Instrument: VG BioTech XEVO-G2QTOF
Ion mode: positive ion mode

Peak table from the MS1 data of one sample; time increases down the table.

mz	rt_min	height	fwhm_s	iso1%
125.096	4.69	2.7e2	9	-
492.189	4.69	2.1e2	13	-
688.211	4.69	1.9e2	9	-
250.134	4.69	1.2e2	21	-
149.928	4.69	1.2e2	14	-
664.196	4.74	4.4e2	10	-
203.177	4.74	3.0e2	11	-
787.326	4.74	2.8e2	13	-
175.147	4.74	1.5e2	10	-
1006.892	4.76	5.1e2	3	65
455.209	4.76	4.7e2	10	-
1347.202	4.76	4.6e2	3	-
806.313	4.76	3.9e2	14	-
217.157	4.76	2.1e2	12	-
1064.430	4.76	1.8e2	12	-
603.246	4.76	1.7e2	14	-
449.218	4.76	1.6e2	5	-
438.201	4.76	1.4e2	15	-
541.207	4.77	4.0e2	6	-
1064.460	4.77	2.2e2	11	-
611.205	4.77	1.4e2	11	-
588.270	4.79	4.1e2	11	-
661.240	4.79	2.0e2	16	-
186.956	4.79	1.7e2	9	-
765.279	4.82	5.0e2	10	-
806.328	4.82	4.0e2	22	-
589.261	4.82	1.1e2	6	-
788.302	4.86	5.0e2	14	-
816.256	4.86	3.0e2	11	-
819.310	4.86	2.9e2	11	-
678.249	4.86	2.4e2	11	-
181.121	4.86	1.7e2	7	-
690.243	4.88	5.3e2	10	-
158.963	4.88	5.0e2	17	-
838.319	4.88	1.4e2	13	-
154.990	4.88	1.2e2	20	-
111.020	4.90	5.2e2	33	-
483.201	4.90	1.8e2	22	-
133.101	4.92	5.3e2	10	-
787.303	4.92	4.8e2	12	-
455.197	4.92	2.5e2	14	-
1105.437	4.92	1.9e2	11	-
155.105	4.92	1.2e2	22	-
157.121	4.94	2.1e2	6	-
749.278	4.94	1.7e2	14	-
359.279	4.94	1.6e2	8	-
749.312	4.94	1.6e2	12	-
127.037	4.94	1.5e2	8	-
203.175	4.97	4.0e2	14	-
644.249	4.97	1.6e2	9	-
109.100	4.97	1.4e2	11	-
110.021	4.97	1.3e2	12	-
202.169	4.97	1.2e2	12	-
211.168	5.00	3.6e2	12	-
513.203	5.00	1.9e2	13	-
153.126	5.00	1.9e2	17	-
321.242	5.00	1.6e2	19	-
107.085	5.00	1.4e2	7	-
547.209	5.02	3.8e2	15	-
159.116	5.02	3.4e2	7	-
145.099	5.02	3.3e2	9	-
485.235	5.02	2.7e2	7	-
546.186	5.02	2.6e2	13	-
121.101	5.02	2.2e2	8	-
151.112	5.02	1.1e2	11	-
171.142	5.02	1.1e2	10	-
515.229	5.04	2.8e2	10	-
149.131	5.04	2.5e2	12	-
123.119	5.04	1.4e2	9	-
1135.333	5.07	5.1e2	10	-
467.248	5.07	5.1e2	15	-
467.229	5.07	3.1e2	12	-
217.160	5.07	2.8e2	7	-
509.111	5.07	2.2e2	9	-
221.082	5.07	2.2e2	9	-
670.212	5.11	3.1e2	11	-
1035.353	5.11	2.7e2	10	-
555.225	5.14	1.7e2	16	-
191.177	5.14	1.4e2	17	-
624.149	5.16	3.6e2	10	-
219.178	5.19	4.5e2	14	-
203.182	5.19	4.5e2	14	-
1140.385	5.19	3.3e2	13	-
473.161	5.19	3.3e2	10	-
188.959	5.19	1.2e2	17	-
225.146	5.19	1.1e2	13	-
135.118	5.23	4.9e2	11	-
612.173	5.23	1.9e2	16	-
109.103	5.23	1.8e2	12	-
127.040	5.23	1.5e2	7	-
732.233	5.23	1.2e2	10	-
135.115	5.26	4.5e2	11	-
690.226	5.26	4.0e2	10	-
147.116	5.26	2.6e2	10	-
1118.306	5.26	2.3e2	13	-
173.131	5.26	2.0e2	23	-
193.123	5.26	1.3e2	19	-
1021.375	5.28	4.0e2	13	-
714.215	5.28	2.6e2	8	-
485.244	5.28	2.3e2	12	-
494.290	5.28	1.9e2	8	-
161.128	5.28	1.6e2	16	-
644.202	5.31	3.9e2	7	-
155.110	5.31	3.1e2	21	-
497.210	5.31	3.1e2	23	-
209.154	5.31	2.4e2	27	-
526.191	5.31	1.7e2	13	-
305.245	5.33	1.4e2	22	-
311.241	5.33	1.2e2	9	-
515.224	5.37	2.4e2	6	-
454.270	5.37	2.0e2	6	-
567.227	5.38	3.4e2	8	-
497.233	5.38	1.9e2	16	-
163.036	5.38	1.8e2	13	-
125.059	5.38	1.6e2	12	-
481.232	5.38	1.5e2	13	-
485.228	5.38	1.3e2	16	-
639.192	5.40	4.8e2	8	-
763.134	5.40	2.8e2	21	-
449.225	5.40	2.7e2	13	-
1134.309	5.40	2.6e2	10	-
185.154	5.40	2.4e2	12	-
603.193	5.40	2.2e2	13	-
690.248	5.40	1.7e2	12	-
597.196	5.40	1.6e2	8	-
237.183	5.43	3.8e2	13	-
1135.327	5.43	3.5e2	12	-
251.137	5.43	1.9e2	17	-
149.132	5.43	1.8e2	10	-
161.136	5.43	1.5e2	16	-
301.211	5.43	1.3e2	18	-
203.178	5.48	5.1e2	6	-
127.038	5.48	4.6e2	9	-
237.187	5.48	4.1e2	15	-
153.128	5.48	3.9e2	10	-
530.194	5.48	3.9e2	10	-
1291.351	5.48	3.6e2	7	-
123.116	5.48	3.3e2	7	-
97.027	5.48	3.1e2	10	-
1133.361	5.48	1.6e2	13	-
159.114	5.48	1.5e2	13	-
109.101	5.48	1.5e2	11	-
531.206	5.48	1.4e2	8	-
163.110	5.48	1.4e2	12	-
267.205	5.48	1.3e2	7	-
1135.369	5.48	1.2e2	11	-
249.184	5.50	4.6e2	8	-
585.188	5.50	3.0e2	11	-
499.241	5.50	2.7e2	9	-
530.216	5.50	2.5e2	14	-
1154.333	5.53	3.7e2	11	-
586.245	5.53	2.4e2	5	-
467.239	5.53	1.9e2	17	-
125.097	5.53	1.7e2	9	-
630.279	5.55	3.5e2	7	-
269.222	5.55	2.4e2	15	-
548.208	5.55	1.7e2	12	-
764.143	5.55	1.4e2	8	-
158.965	5.55	1.2e2	14	-
1035.357	5.56	4.6e2	11	-
634.304	5.56	3.9e2	8	-
139.110	5.56	3.0e2	8	-
630.265	5.56	3.0e2	6	-
235.169	5.56	2.4e2	9	-
632.288	5.56	1.2e2	14	-
703.333	5.58	2.6e2	6	-
139.114	5.58	1.6e2	13	-
1296.159	5.61	2.2e2	5	-
465.216	5.61	1.2e2	7	-
1294.473	5.63	1.8e2	4	198
605.196	5.63	1.8e2	4	-
181.124	5.63	1.5e2	16	-
449.231	5.63	1.3e2	4	-
207.134	5.63	1.1e2	16	-
620.290	5.64	5.1e2	3	-
771.253	5.64	4.2e2	5	-
483.227	5.64	3.6e2	6	-
620.316	5.64	1.5e2	5	-
621.301	5.64	1.3e2	4	-
676.254	5.64	1.3e2	3	-
648.293	5.65	2.7e2	4	-
245.060	5.65	2.5e2	6	-
111.021	5.65	4.6e2	4	-
169.979	5.65	1.8e2	11	-
648.225	5.65	1.5e2	5	-
602.275	5.65	1.4e2	5	-
361.099	5.65	1.2e2	5	-
1289.493	5.66	5.2e2	2	122
603.185	5.66	4.7e2	14	-
585.186	5.66	4.1e2	9	-
251.140	5.66	4.0e2	10	-
646.272	5.66	3.3e2	8	-
580.197	5.66	2.2e2	8	-
215.177	5.66	2.2e2	11	-
643.277	5.66	2.0e2	9	-
644.260	5.66	1.6e2	3	-
311.568	5.66	1.6e2	7	-
463.182	5.68	5.1e2	6	-
481.189	5.68	4.6e2	8	28
626.274	5.68	3.6e2	6	-
